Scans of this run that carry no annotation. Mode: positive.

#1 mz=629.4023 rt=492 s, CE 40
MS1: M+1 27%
56.900; 2
69.931; 3
69.935; 2
83.086; 2
90.977; 3
92.036; 3
166.913; 3
203.053; 6
300.980; 10
374.230; 2
454.187; 2
629.399; 100

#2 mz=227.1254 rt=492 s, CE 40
90.977; 100
158.964; 18
227.126; 16

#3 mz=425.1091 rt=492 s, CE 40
62.982; 4
90.977; 59
220.935; 34
288.922; 46
289.175; 14
425.108; 100

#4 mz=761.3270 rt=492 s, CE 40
86.097; 19
125.000; 18
184.073; 100
185.077; 5

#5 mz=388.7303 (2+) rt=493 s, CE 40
62.419; 11
86.060; 9
95.086; 8
105.070; 32
106.073; 17
136.931; 42
154.942; 38
172.953; 17
184.890; 11
192.959; 11
197.985; 9
210.969; 26
214.059; 100
225.044; 9
228.979; 17
300.948; 20
300.989; 10
317.179; 20
319.194; 9
320.256; 39
356.071; 12
357.069; 22
453.170; 53
454.172; 14
455.185; 21
471.182; 35
472.187; 8
473.196; 38

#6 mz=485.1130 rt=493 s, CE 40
53.899; 3
53.902; 3
53.927; 2
67.026; 1
90.977; 2
136.931; 2
210.969; 2
288.922; 2
300.949; 7
300.990; 3
328.942; 2
453.175; 3
453.368; 2
485.113; 100

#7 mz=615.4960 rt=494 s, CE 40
67.893; 3
144.815; 3
300.964; 23
311.225; 3
335.190; 3
369.875; 3
465.829; 3
476.671; 3
615.495; 100

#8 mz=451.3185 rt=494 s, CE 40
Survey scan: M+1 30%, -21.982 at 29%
64.978; 5
86.097; 4
104.872; 4
156.076; 4
184.075; 4
223.132; 5
246.944; 4
261.146; 4
300.947; 4
300.982; 4
315.191; 8
318.181; 3
451.320; 100

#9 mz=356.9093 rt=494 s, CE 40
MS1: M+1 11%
62.982; 6
73.048; 9
90.977; 100
91.058; 8
215.929; 5
215.955; 10
220.935; 55
287.008; 6
288.922; 65
289.175; 13
320.256; 20
321.259; 8
325.206; 4
343.214; 5

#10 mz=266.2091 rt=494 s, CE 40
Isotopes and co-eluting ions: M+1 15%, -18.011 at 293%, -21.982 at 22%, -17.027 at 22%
55.055; 4
84.960; 5
95.086; 5
123.117; 4
124.977; 4
154.877; 4
266.209; 100

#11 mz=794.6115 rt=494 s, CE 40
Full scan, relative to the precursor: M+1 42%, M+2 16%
95.086; 1
124.937; 1
162.957; 1
198.975; 3
300.949; 1
300.982; 2
484.325; 3
714.455; 1
794.613; 100

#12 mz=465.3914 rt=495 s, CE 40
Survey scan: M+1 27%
64.978; 2
81.071; 3
86.097; 3
184.074; 4
300.968; 7
386.195; 2
465.392; 100

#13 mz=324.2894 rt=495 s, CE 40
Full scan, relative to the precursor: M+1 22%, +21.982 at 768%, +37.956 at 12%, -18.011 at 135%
55.055; 15
56.966; 13
57.071; 36
62.061; 19
64.978; 14
67.055; 42
69.071; 25
71.086; 21
81.071; 59
83.086; 15
93.070; 16
95.086; 52
105.070; 11
107.086; 14
109.101; 24
121.102; 9
123.117; 16
137.133; 9
141.127; 18
173.133; 8
176.107; 39
256.906; 13
289.253; 13
293.181; 15
307.263; 100
308.266; 12
311.190; 31
324.287; 68

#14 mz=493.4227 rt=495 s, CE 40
90.977; 41
215.898; 13
220.935; 20
288.885; 3
288.922; 54
289.927; 3
300.973; 3
356.907; 2
461.284; 3
493.422; 100

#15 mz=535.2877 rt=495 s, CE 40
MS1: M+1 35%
64.978; 8
79.087; 1
90.977; 1
117.895; 1
135.039; 4
148.064; 1
194.936; 5
262.923; 9
300.965; 5
318.377; 1
330.909; 4
377.399; 1
398.899; 2
439.168; 2
445.193; 5
463.204; 1
475.315; 2
489.139; 2
535.285; 100

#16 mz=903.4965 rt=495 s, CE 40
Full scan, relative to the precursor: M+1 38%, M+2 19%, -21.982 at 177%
124.938; 5
268.980; 5
286.991; 100
300.977; 7
305.003; 4
461.205; 7
903.496; 38

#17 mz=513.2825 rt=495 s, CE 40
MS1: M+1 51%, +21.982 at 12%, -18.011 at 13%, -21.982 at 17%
57.029; 3
57.032; 2
64.978; 2
71.954; 1
90.977; 3
92.000; 1
92.007; 1
95.085; 1
104.107; 3
113.057; 2
139.000; 2
211.058; 18
271.717; 1
300.938; 3
300.980; 9
481.324; 2
485.807; 3
513.278; 100

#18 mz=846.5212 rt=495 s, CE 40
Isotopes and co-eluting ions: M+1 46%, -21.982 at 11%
86.097; 57
146.982; 79
184.074; 33
300.961; 95
710.167; 23
719.458; 27
778.537; 100

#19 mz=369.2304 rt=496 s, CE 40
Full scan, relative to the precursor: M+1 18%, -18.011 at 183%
56.966; 11
110.976; 5
213.906; 14
319.194; 62
320.198; 4
337.205; 100
338.208; 11
351.224; 6
355.216; 16
369.234; 8

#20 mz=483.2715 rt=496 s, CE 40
80.948; 2
90.977; 5
91.922; 1
143.915; 1
146.981; 1
181.047; 6
213.860; 2
213.896; 8
213.932; 2
214.001; 1
278.894; 1
288.922; 3
300.953; 2
325.214; 3
423.207; 1
451.317; 6
453.370; 3
456.084; 1
483.272; 100

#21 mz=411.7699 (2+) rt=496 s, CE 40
67.055; 6
69.071; 7
71.074; 11
81.070; 8
86.097; 68
98.984; 6
125.000; 25
163.016; 25
180.958; 7
184.073; 11
198.968; 7
216.191; 10
319.194; 100
320.198; 18
321.210; 53
322.214; 8
337.205; 72
338.208; 14
339.221; 79
340.225; 15
343.222; 98
344.226; 23
351.220; 9
353.237; 7
502.329; 65
503.333; 17
504.345; 71
505.349; 19

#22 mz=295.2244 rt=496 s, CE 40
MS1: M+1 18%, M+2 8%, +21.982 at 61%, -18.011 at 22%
57.070; 3
81.071; 3
84.960; 4
90.977; 73
95.085; 4
109.101; 3
158.964; 40
206.110; 5
226.951; 16
234.104; 4
235.076; 3
249.127; 13
252.078; 6
262.098; 6
266.093; 3
277.123; 14
277.216; 4
280.110; 3
295.224; 100

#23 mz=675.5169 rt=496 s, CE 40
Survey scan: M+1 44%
52.076; 12
65.981; 12
75.055; 18
75.059; 17
145.126; 11
181.867; 13
215.762; 100
300.972; 35
337.234; 29
443.845; 12
513.304; 42

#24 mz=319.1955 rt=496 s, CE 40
56.965; 90
110.975; 49
128.986; 39
260.112; 56
300.950; 100

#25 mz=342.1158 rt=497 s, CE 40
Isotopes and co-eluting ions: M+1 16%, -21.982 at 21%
56.965; 1
62.982; 2
84.960; 1
90.977; 1
181.050; 1
198.960; 1
282.174; 1
283.263; 1
293.180; 1
297.734; 1
300.971; 2
310.170; 1
311.190; 1
320.097; 1
325.212; 2
342.116; 100

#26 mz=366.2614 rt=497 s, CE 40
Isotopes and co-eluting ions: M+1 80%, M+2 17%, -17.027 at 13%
56.966; 4
90.977; 2
213.081; 2
215.219; 7
215.245; 3
239.095; 3
253.112; 4
269.106; 3
298.213; 2
321.227; 5
334.171; 2
335.190; 26
339.238; 2
353.200; 39
366.262; 100

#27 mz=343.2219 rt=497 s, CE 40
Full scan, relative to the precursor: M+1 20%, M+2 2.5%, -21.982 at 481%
325.213; 1
343.222; 100

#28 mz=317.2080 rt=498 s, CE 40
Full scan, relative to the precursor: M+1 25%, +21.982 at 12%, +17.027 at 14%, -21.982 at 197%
52.995; 1
56.966; 2
62.983; 3
95.086; 1
110.976; 1
194.116; 3
208.131; 6
213.905; 1
213.926; 17
232.164; 1
246.184; 2
300.978; 3
317.209; 100

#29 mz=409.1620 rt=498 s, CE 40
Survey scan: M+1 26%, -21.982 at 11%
69.071; 1
80.948; 1
81.070; 1
83.086; 1
90.977; 3
95.086; 1
107.086; 1
215.046; 5
226.952; 1
272.944; 1
300.962; 1
341.207; 19
342.211; 1
409.162; 100

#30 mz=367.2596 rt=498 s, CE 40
56.966; 14
213.081; 4
214.270; 13
239.096; 9
241.111; 8
253.111; 10
269.107; 7
321.227; 6
335.190; 71
336.192; 10
353.200; 100
354.203; 15
367.261; 60

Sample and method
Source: Triticum aestivum
Mass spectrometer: Thermo Q Exactive HF-X Orbitrap
Extract: 80% methanol
Strain: Zhoumai 22
Material: grain
Method: positive polarity, C18
Run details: sample source: wheat grains; cultivar: ZM22
Project: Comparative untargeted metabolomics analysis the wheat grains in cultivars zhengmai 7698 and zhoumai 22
